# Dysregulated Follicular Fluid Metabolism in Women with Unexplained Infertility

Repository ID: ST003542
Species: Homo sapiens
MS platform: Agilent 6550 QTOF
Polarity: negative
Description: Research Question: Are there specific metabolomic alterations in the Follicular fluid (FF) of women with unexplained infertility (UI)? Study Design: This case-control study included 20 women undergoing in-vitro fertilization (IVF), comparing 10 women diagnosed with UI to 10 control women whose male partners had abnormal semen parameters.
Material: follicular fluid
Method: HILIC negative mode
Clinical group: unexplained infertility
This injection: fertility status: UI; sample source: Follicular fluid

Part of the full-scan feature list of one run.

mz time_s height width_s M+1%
601.009 38 7.3e2 14 -
828.020 38 6.4e2 6 -
171.009 39 1.1e3 19 -
783.018 39 1.0e3 22 -
895.019 39 8.7e2 37 -
981.023 39 8.4e2 11 80
563.002 39 7.8e2 10 -
165.018 39 7.6e2 20 -
946.031 39 7.3e2 11 -
603.011 39 7.3e2 22 -
597.004 39 7.1e2 13 -
530.246 39 7.1e2 18 -
834.031 39 7.0e2 11 -
571.010 39 6.6e2 20 -
936.035 39 6.3e2 11 -
803.018 43 1.0e3 48 -
805.015 43 1.0e3 50 -
807.015 43 1.0e3 34 -
733.017 43 9.6e2 19 -
867.028 43 9.3e2 23 -
852.028 43 6.8e2 14 -
792.015 43 6.0e2 15 -
897.029 44 1.1e3 23 -
187.094 44 9.7e2 23 -
797.011 44 8.8e2 12 -
508.046 44 8.4e2 13 -
910.028 44 8.3e2 18 -
318.057 44 8.3e2 27 -
343.070 44 8.0e2 11 -
557.006 44 7.0e2 10 -
950.033 44 6.8e2 24 -
958.034 44 6.8e2 12 -
520.994 44 6.2e2 12 -
883.017 45 1.0e3 30 -
373.096 45 9.8e2 20 -
773.016 45 9.2e2 27 -
295.172 45 9.1e2 29 -
995.022 45 8.3e2 17 -
234.917 45 8.2e2 11 -
553.002 45 8.1e2 13 -
